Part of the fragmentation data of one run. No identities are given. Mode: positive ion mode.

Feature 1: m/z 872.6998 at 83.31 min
idx;m/z (Th);abundance (%)
1;183.9640;100
2;185.0220;6
3;551.5172;27
4;573.5538;19
5;575.5013;50
6;577.5441;12
7;599.5469;46
8;601.5287;8
9;627.6588;4
10;687.6791;4
11;837.7408;9
12;854.8785;15
13;855.7487;98

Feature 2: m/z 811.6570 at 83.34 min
idx;m/z (Th);abundance (%)
1;184.0023;100
2;538.5235;4
3;628.5708;8
4;752.5463;41
5;753.6055;12
6;793.6116;20

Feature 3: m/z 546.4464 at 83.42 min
idx;m/z (Th);abundance (%)
1;142.1148;5
2;156.1241;8
3;169.0717;8
4;199.1334;6
5;329.3054;5
6;341.1720;5
7;414.4226;6
8;444.2675;7
9;447.3834;71
10;459.3462;10
11;470.5530;8
12;473.1712;11
13;486.3584;21
14;487.2664;9
15;488.2640;23
16;489.1219;10
17;490.2553;6
18;511.1875;10
19;528.3969;46
20;529.3979;100
21;530.5005;5
22;538.4538;6

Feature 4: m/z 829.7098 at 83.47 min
idx;m/z (Th);abundance (%)
1;183.9493;100
2;688.6516;8
3;769.4840;4
4;770.5452;16
5;771.6732;6
6;811.7123;27

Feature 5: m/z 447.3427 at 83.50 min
idx;m/z (Th);abundance (%)
1;85.0921;20
2;99.0271;17
3;141.0489;69
4;148.9728;6
5;289.0186;100
6;307.1168;34

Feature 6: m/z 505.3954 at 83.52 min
idx;m/z (Th);abundance (%)
1;193.2084;9
2;226.9224;8
3;281.1794;6
4;282.0524;7
5;307.3561;6
6;364.3124;7
7;417.1887;7
8;418.2699;5
9;421.3887;7
10;423.1773;12
11;431.2454;6
12;433.4923;9
13;445.3273;22
14;447.3176;28
15;460.4810;7
16;461.4691;12
17;469.4237;22
18;477.3351;6
19;483.7504;7
20;487.4058;100
21;488.2882;27
22;489.1778;9

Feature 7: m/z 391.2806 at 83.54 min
idx;m/z (Th);abundance (%)
1;113.0931;31
2;148.9652;100
3;166.9655;18
4;261.0533;19
5;279.0751;84
6;373.3173;9

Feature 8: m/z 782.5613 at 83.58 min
idx;m/z (Th);abundance (%)
1;183.9927;63
2;599.5369;16
3;641.6515;14
4;723.5468;100
5;724.5371;19
6;764.7255;4

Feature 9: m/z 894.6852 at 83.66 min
idx;m/z (Th);abundance (%)
1;184.0261;20
2;549.5378;16
3;575.6232;6
4;597.5712;5
5;711.6873;19
6;809.6283;16
7;834.7362;8
8;835.6757;100
9;836.7061;9
10;876.6992;7
11;877.8011;26

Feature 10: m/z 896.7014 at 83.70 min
idx;m/z (Th);abundance (%)
1;184.0328;59
2;311.2065;9
3;549.5758;6
4;551.5629;82
5;575.6428;26
6;577.5657;11
7;597.5994;7
8;599.4963;30
9;601.6948;6
10;623.5607;30
11;625.6646;4
12;711.7037;6
13;713.7163;5
14;811.6165;15
15;836.6953;6
16;837.7635;27
17;838.7485;10
18;861.8191;6
19;879.0544;9
20;879.8907;100

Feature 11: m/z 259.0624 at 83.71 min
idx;m/z (Th);abundance (%)
1;109.0240;10
2;124.1206;5
3;138.1769;12
4;146.1541;6
5;155.0590;13
6;155.9161;6
7;156.8638;14
8;189.0585;7
9;199.1381;37
10;200.1705;13
11;201.1966;5
12;202.0861;10
13;203.1150;30
14;211.1731;5
15;214.1266;7
16;216.1180;20
17;217.0599;15
18;230.0882;6
19;231.1987;8
20;241.1500;100
21;242.1314;38
22;245.1090;7

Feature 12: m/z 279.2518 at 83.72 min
idx;m/z (Th);abundance (%)
1;98.0958;11
2;110.0957;8
3;124.1113;79
4;138.1267;36
5;139.1221;31
6;141.1376;7
7;149.0223;9
8;150.1267;38
9;153.1374;24
10;164.1421;100
11;165.1375;10
12;167.1529;8
13;178.1574;7
14;179.1528;15
15;190.1576;5
16;196.1791;7
17;207.1839;56
18;221.2004;8
19;222.1950;59
20;236.2104;80
21;262.2263;23
22;279.2543;88

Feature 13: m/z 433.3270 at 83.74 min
idx;m/z (Th);abundance (%)
1;98.9836;100
2;149.0222;22
3;208.9515;8
4;210.9480;12

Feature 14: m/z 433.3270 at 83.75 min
idx;m/z (Th);abundance (%)
1;99.1211;18
2;127.1265;68
3;141.0728;61
4;149.0025;17
5;208.8990;9
6;211.0013;8
7;239.1352;9
8;273.9995;4
9;275.1178;100
10;289.0885;82
11;293.1784;25
12;307.2206;29
13;319.0026;10
14;320.9098;73
15;322.0256;8
16;322.9153;71
17;323.9527;4
18;373.2288;11
19;374.4096;5
20;375.4274;5
21;415.3795;32
22;416.3750;18

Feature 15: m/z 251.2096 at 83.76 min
idx;m/z (Th);abundance (%)
1;113.1075;5
2;123.0604;13
3;135.1335;7
4;138.0547;11
5;139.1446;32
6;153.1517;15
7;154.0628;100
8;163.1252;6
9;169.0810;4
10;175.1799;9
11;179.2319;36
12;191.1141;59
13;192.2034;19
14;193.0831;33
15;194.1318;50
16;205.0969;5
17;208.1869;7
18;209.1770;16
19;215.1731;9
20;217.2552;6
21;233.1097;65
22;234.2147;30

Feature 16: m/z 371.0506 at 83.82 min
idx;m/z (Th);abundance (%)
1;129.0292;10
2;147.0379;13
3;149.1251;5
4;195.0566;30
5;241.1378;16
6;259.1935;47
7;268.7686;10
8;295.0156;14
9;297.1373;8
10;311.1022;16
11;313.1921;5
12;328.9662;85
13;335.2690;4
14;352.2877;8
15;353.1624;43
16;354.1036;10
17;355.0500;100
18;355.9833;6

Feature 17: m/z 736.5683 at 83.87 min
idx;m/z (Th);abundance (%)
1;184.0720;100
2;185.0755;26
3;186.0763;11

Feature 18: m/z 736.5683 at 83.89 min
idx;m/z (Th);abundance (%)
1;184.0083;100
2;185.0648;28
3;186.1297;10
4;663.5557;8
5;701.6637;6
6;718.8037;13
7;719.6921;8

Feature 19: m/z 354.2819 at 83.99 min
idx;m/z (Th);abundance (%)
1;103.0691;100
2;175.0520;65
3;336.3178;7
4;337.2438;31

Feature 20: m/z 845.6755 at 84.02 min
idx;m/z (Th);abundance (%)
1;184.0137;100
2;185.0938;14
3;827.7164;11
4;828.8737;6

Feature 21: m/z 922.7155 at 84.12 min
idx;m/z (Th);abundance (%)
1;311.2820;7
2;339.3328;4
3;575.5598;14
4;576.7691;10
5;577.5109;100
6;599.4792;6
7;601.5769;35
8;603.5631;8
9;623.5743;24
10;625.5229;20
11;627.4858;4
12;649.5188;40
13;837.7112;68
14;863.6492;7
15;864.6417;5
16;887.7769;5
17;904.7772;5
18;905.7593;84

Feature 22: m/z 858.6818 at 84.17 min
idx;m/z (Th);abundance (%)
1;183.9886;100
2;196.1955;8
3;602.5891;8
4;673.6742;4
5;675.6978;6
6;689.7749;5
7;717.7091;11
8;796.8995;4
9;798.6344;16
10;799.6508;27
11;840.8291;19
12;841.8132;8

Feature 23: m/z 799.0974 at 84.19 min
idx;m/z (Th);abundance (%)
1;183.9749;72
2;411.0867;10
3;415.4207;11
4;503.2464;10
5;553.5581;11
6;600.5544;8
7;605.2510;11
8;656.9919;8
9;657.7277;47
10;658.5679;29
11;669.4752;9
12;675.6881;11
13;727.5891;8
14;738.8440;14
15;739.5626;60
16;740.5873;39
17;741.6173;17
18;753.5038;12
19;755.5624;69
20;756.4482;26
21;780.6313;24
22;781.6562;100

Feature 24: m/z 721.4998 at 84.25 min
idx;m/z (Th);abundance (%)
1;184.0647;100
2;185.1058;24
3;407.2864;10
4;483.3212;13
5;523.5961;12
6;531.4326;13
7;537.4180;11
8;580.6174;16
9;589.7133;11
10;591.4105;12
11;595.2998;11
12;597.4629;37
13;603.3898;14
14;623.4177;12
15;659.6921;11
16;661.4613;48
17;663.5022;21
18;664.3086;13
19;689.4561;12
20;703.5383;67
21;704.5365;19
22;721.4946;84

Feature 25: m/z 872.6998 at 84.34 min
idx;m/z (Th);abundance (%)
1;183.9880;100
2;184.9052;6
3;551.4724;14
4;573.5155;8
5;575.4787;32
6;577.5240;7
7;599.5771;35
8;601.5579;4
9;608.5410;4
10;687.6271;5
11;837.7253;6
12;855.6494;62

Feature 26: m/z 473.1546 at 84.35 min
idx;m/z (Th);abundance (%)
1;103.0748;10
2;116.9673;18
3;195.0346;100
4;237.0813;37
5;361.1535;13
6;417.2167;19

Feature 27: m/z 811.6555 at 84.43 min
idx;m/z (Th);abundance (%)
1;183.9866;100
2;184.8754;5
3;751.6967;8
4;752.5619;43
5;753.6367;14
6;793.6472;23

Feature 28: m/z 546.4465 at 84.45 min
idx;m/z (Th);abundance (%)
1;156.0681;7
2;164.0247;4
3;237.1033;6
4;295.1021;4
5;335.2611;4
6;346.2169;4
7;355.3146;6
8;387.1755;7
9;431.2075;5
10;447.3892;82
11;461.3590;8
12;473.4434;5
13;485.3270;5
14;486.2563;10
15;488.3413;16
16;489.3552;8
17;493.6541;5
18;510.5419;13
19;511.5441;7
20;522.5685;5
21;528.3206;35
22;529.3846;100

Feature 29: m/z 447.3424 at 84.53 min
idx;m/z (Th);abundance (%)
1;85.1144;22
2;99.1342;20
3;141.0916;81
4;149.0282;9
5;288.3183;10
6;289.1331;100
7;307.1501;36

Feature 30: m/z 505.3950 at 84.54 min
idx;m/z (Th);abundance (%)
1;282.9910;11
2;307.2954;9
3;311.1488;19
4;323.1797;8
5;337.2843;9
6;343.1395;16
7;347.1682;9
8;363.1616;10
9;364.3727;10
10;405.0166;8
11;409.2857;8
12;411.2512;9
13;417.2291;14
14;429.1240;12
15;445.3913;51
16;447.3304;14
17;448.2795;10
18;469.4115;9
19;487.3931;100
20;488.4797;52
21;497.2145;14
22;505.3987;74

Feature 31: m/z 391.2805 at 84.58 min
idx;m/z (Th);abundance (%)
1;113.0406;29
2;148.9594;84
3;166.9633;15
4;260.9222;17
5;279.0791;100
6;373.2178;14

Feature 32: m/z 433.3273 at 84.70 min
idx;m/z (Th);abundance (%)
1;98.9836;100
2;149.0222;27
3;208.9514;11
4;210.9486;18

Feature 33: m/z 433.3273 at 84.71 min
idx;m/z (Th);abundance (%)
1;85.0776;27
2;127.0201;50
3;141.0529;66
4;148.9138;14
5;208.8868;8
6;210.9837;7
7;239.1518;6
8;275.0327;100
9;289.0682;89
10;293.0715;38
11;307.1061;25
12;318.9274;9
13;320.8891;81
14;321.9430;6
15;322.9246;60
16;324.0257;6
17;373.2478;7
18;374.3611;5
19;375.2384;6
20;415.3282;34
21;416.3600;24
22;424.7702;7

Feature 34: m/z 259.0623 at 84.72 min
idx;m/z (Th);abundance (%)
1;111.0815;7
2;128.1598;7
3;147.1916;11
4;149.0297;7
5;151.0053;9
6;153.1883;6
7;156.9704;22
8;158.1576;5
9;174.9234;7
10;189.0480;12
11;199.2063;32
12;200.0957;17
13;202.1562;38
14;203.1946;10
15;209.1929;6
16;215.0365;8
17;217.0545;18
18;225.1656;9
19;231.2548;6
20;241.1241;100
21;242.1233;59
22;242.8374;5

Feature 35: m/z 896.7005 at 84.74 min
idx;m/z (Th);abundance (%)
1;184.0072;50
2;311.2212;6
3;313.3158;4
4;549.6401;6
5;551.4936;80
6;575.5120;26
7;577.6636;18
8;597.5470;7
9;599.5815;19
10;601.5848;5
11;623.5419;26
12;713.7365;6
13;811.6862;14
14;836.5582;6
15;837.6742;22
16;838.7173;6
17;861.7732;7
18;879.0444;6
19;879.7822;100

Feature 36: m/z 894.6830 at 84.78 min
idx;m/z (Th);abundance (%)
1;183.9812;11
2;549.4824;10
3;575.4979;5
4;711.6838;16
5;809.6554;5
6;834.7957;5
7;835.6067;100
8;836.5549;9
9;877.7760;13

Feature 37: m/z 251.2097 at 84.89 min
idx;m/z (Th);abundance (%)
1;98.1219;7
2;123.1588;6
3;124.1585;17
4;138.1616;9
5;139.1651;23
6;152.1819;6
7;153.1230;10
8;154.0393;100
9;166.1676;6
10;175.1851;7
11;179.1584;18
12;180.1434;16
13;191.0784;40
14;192.1481;9
15;193.1845;22
16;194.1572;30
17;195.1880;10
18;208.1977;7
19;209.0698;11
20;223.1622;6
21;233.1195;50
22;234.1257;28

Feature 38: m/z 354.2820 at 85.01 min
idx;m/z (Th);abundance (%)
1;103.0165;100
2;175.0825;66
3;336.3125;8
4;337.2191;31

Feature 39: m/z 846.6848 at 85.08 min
idx;m/z (Th);abundance (%)
1;183.9670;100
2;185.0916;10
3;523.5471;9
4;547.4199;9
5;549.5815;24
6;551.5819;10
7;573.5102;27
8;575.5762;20
9;601.5410;18
10;608.4862;4
11;661.7024;7
12;705.6697;8
13;786.6321;4
14;787.6334;11
15;788.6021;7
16;828.6696;12
17;829.7622;37

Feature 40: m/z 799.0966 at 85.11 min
idx;m/z (Th);abundance (%)
1;184.0422;100
2;414.3121;13
3;429.0935;14
4;525.5804;14
5;553.5204;11
6;604.0764;18
7;615.4634;14
8;629.5956;12
9;637.5577;12
10;641.4412;12
11;657.6163;72
12;658.5551;21
13;674.5328;12
14;675.5726;13
15;738.9183;22
16;739.6986;70
17;740.7933;34
18;741.6182;17
19;755.5535;86
20;756.5961;37
21;780.9519;64
22;781.7167;74

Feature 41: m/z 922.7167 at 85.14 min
idx;m/z (Th);abundance (%)
1;311.2853;7
2;313.2920;7
3;575.6334;23
4;576.5450;7
5;577.5439;100
6;599.6133;5
7;601.5928;16
8;623.5818;20
9;625.5618;15
10;649.5281;19
11;686.5204;6
12;837.7151;70
13;863.7526;8
14;864.6174;4
15;887.7499;6
16;905.0082;8
17;905.8051;83
18;906.5448;5

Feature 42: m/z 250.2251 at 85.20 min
idx;m/z (Th);abundance (%)
1;138.0742;100
2;140.1419;29
3;153.1186;23
4;176.0949;4
5;178.1594;50
6;179.1555;30
7;190.1445;43
8;193.1236;48
9;232.1599;23
10;233.1822;13

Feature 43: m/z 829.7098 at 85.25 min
idx;m/z (Th);abundance (%)
1;183.9996;100
2;573.3431;6
3;645.6681;4
4;688.7040;14
5;769.5250;6
6;770.5529;23
7;771.6106;9
8;811.7836;46

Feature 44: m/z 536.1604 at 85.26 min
idx;m/z (Th);abundance (%)
1;149.0438;49
2;167.0542;18
3;221.0826;10
4;223.0619;9
5;225.0409;4
6;239.0929;7
7;281.0491;48
8;299.0596;100
9;302.9061;5
10;320.9167;11
11;322.9117;5
12;341.0162;6
13;344.9740;25
14;358.8414;9
15;359.0257;16
16;415.0339;34
17;417.8540;36
18;451.8587;5
19;476.8664;22

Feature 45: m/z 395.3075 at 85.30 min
idx;m/z (Th);abundance (%)
1;205.1126;5
2;208.9082;5
3;239.0696;7
4;281.2218;5
5;283.1793;6
6;295.1965;6
7;299.0835;7
8;305.2255;6
9;307.2017;8
10;321.3102;11
11;323.2924;5
12;335.2674;29
13;336.3983;11
14;337.1538;21
15;339.0922;9
16;349.1863;12
17;352.2189;10
18;359.2587;6
19;360.2416;6
20;367.3368;6
21;377.2478;100
22;378.2693;32

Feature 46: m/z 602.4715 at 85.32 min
idx;m/z (Th);abundance (%)
1;93.8618;44
2;94.0728;35
3;95.0849;65
4;97.1006;38
5;100.1113;100
6;109.1001;81
7;135.1157;39
8;149.8224;30
9;184.7883;32
10;226.2880;33
11;306.9329;34
12;317.8063;31
13;338.1331;35
14;387.1612;37
15;446.0615;33
16;455.8880;39
17;496.5116;33
18;538.7096;37
19;558.2953;40

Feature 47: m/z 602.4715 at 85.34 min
idx;m/z (Th);abundance (%)
1;156.0999;25
2;265.2531;8
3;325.1288;15
4;333.1845;8
5;351.9122;9
6;396.2189;13
7;445.4493;9
8;457.3905;11
9;481.2426;13
10;483.4836;9
11;508.1971;9
12;514.4655;17
13;528.4655;19
14;529.4694;11
15;542.4606;50
16;543.4816;11
17;544.4584;29
18;546.4816;12
19;566.4499;31
20;584.3943;100
21;585.5115;76
22;586.6457;8

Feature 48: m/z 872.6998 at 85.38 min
idx;m/z (Th);abundance (%)
1;183.9894;100
2;551.5130;16
3;573.4812;8
4;575.6149;20
5;577.5098;7
6;599.4827;20
7;601.5519;5
8;837.8564;5
9;855.2687;9
10;855.8716;42

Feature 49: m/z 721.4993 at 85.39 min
idx;m/z (Th);abundance (%)
1;184.0652;100
2;185.0328;27
3;211.1278;10
4;385.4610;8
5;437.2744;8
6;483.4057;13
7;517.3721;9
8;537.5225;27
9;549.4620;12
10;559.3660;7
11;564.1271;8
12;580.5399;17
13;591.3368;21
14;597.4977;22
15;623.6267;12
16;633.6130;9
17;649.5654;9
18;661.5151;58
19;663.6708;14
20;685.7023;12
21;703.5399;82
22;704.5964;29

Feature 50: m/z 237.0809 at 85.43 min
idx;m/z (Th);abundance (%)
1;116.9672;61
2;117.9706;28
3;178.1216;4
4;195.0347;52
5;196.0378;100

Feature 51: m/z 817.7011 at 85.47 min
idx;m/z (Th);abundance (%)
1;183.9906;100
2;184.9996;15
3;676.6140;5
4;759.6259;5
5;799.6515;28
6;800.8541;5

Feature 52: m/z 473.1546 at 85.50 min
idx;m/z (Th);abundance (%)
1;103.0748;12
2;116.9672;23
3;195.0345;100
4;209.0773;4
5;237.0809;27
6;267.1185;5
7;361.1533;22
8;417.2153;21

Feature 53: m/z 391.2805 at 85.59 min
idx;m/z (Th);abundance (%)
1;71.0930;11
2;113.0904;31
3;148.9680;100
4;166.9987;26
5;261.0409;22
6;279.1135;98
7;373.2539;19

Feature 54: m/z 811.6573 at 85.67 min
idx;m/z (Th);abundance (%)
1;183.9896;100
2;184.9429;6
3;538.5277;5
4;618.0323;6
5;628.5390;7
6;751.5280;5
7;752.5542;49
8;753.5144;15
9;793.6428;20

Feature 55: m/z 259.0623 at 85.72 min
idx;m/z (Th);abundance (%)
1;73.1049;8
2;111.1221;5
3;124.1039;4
4;128.9882;6
5;157.0363;15
6;162.0960;5
7;167.0504;7
8;181.0105;5
9;185.0592;8
10;187.0969;6
11;188.1328;5
12;199.0964;20
13;200.0790;9
14;201.0692;10
15;216.2454;20
16;217.1125;29
17;223.0574;10
18;224.2172;10
19;230.8494;4
20;241.1856;100
21;242.1453;24

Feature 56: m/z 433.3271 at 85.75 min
idx;m/z (Th);abundance (%)
1;98.9836;100
2;149.0222;30
3;208.9516;22
4;210.9484;30
5;212.9458;5
6;320.9160;5

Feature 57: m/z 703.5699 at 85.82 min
idx;m/z (Th);abundance (%)
1;183.9747;100
2;364.2656;11
3;365.2916;12
4;643.4331;4
5;685.5798;24
6;686.5914;5

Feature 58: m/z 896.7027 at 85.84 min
idx;m/z (Th);abundance (%)
1;183.9848;45
2;311.1701;9
3;549.6039;5
4;551.6064;100
5;575.4864;31
6;577.6248;15
7;597.6201;9
8;599.6079;26
9;601.6982;7
10;623.5309;31
11;625.5804;5
12;713.7649;4
13;811.7192;13
14;836.6074;12
15;837.6736;36
16;838.7772;12
17;878.8179;12
18;879.7716;91
19;880.5720;6

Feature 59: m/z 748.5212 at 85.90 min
idx;m/z (Th);abundance (%)
1;183.9917;16
2;364.2382;100
3;385.2428;43
4;607.6518;10
5;730.6089;20

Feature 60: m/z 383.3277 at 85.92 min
idx;m/z (Th);abundance (%)
1;123.1504;6
2;137.0193;8
3;163.2076;11
4;175.1919;12
5;199.1697;8
6;239.1713;6
7;247.1954;42
8;253.0707;11
9;269.2772;8
10;271.2351;9
11;309.1257;7
12;311.1820;6
13;323.1966;23
14;325.1735;19
15;327.1010;29
16;328.2013;7
17;337.1514;6
18;341.2201;6
19;347.2531;9
20;355.2863;7
21;365.2561;100
22;366.2164;25

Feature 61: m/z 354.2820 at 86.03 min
idx;m/z (Th);abundance (%)
1;103.0417;100
2;175.0420;62
3;336.3185;5
4;337.1963;28

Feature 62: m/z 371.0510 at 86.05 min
idx;m/z (Th);abundance (%)
1;129.0237;15
2;147.1469;11
3;195.0137;27
4;241.1389;10
5;259.1453;31
6;269.0688;5
7;286.9541;4
8;288.2805;4
9;295.0250;10
10;297.1233;4
11;310.8719;15
12;313.2026;7
13;328.9712;100
14;352.2369;4
15;353.1981;60
16;355.0623;99

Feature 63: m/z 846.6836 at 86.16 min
idx;m/z (Th);abundance (%)
1;183.9944;100
2;184.9523;15
3;547.5763;9
4;549.5111;21
5;551.5784;8
6;573.5756;23
7;575.4065;17
8;601.4811;23
9;705.7039;9
10;786.6963;7
11;787.5872;14
12;788.5846;5
13;811.7319;8
14;828.6959;18
15;829.8004;30

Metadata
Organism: Mus musculus
Strain: C57BL/6J
Material: lung
Method: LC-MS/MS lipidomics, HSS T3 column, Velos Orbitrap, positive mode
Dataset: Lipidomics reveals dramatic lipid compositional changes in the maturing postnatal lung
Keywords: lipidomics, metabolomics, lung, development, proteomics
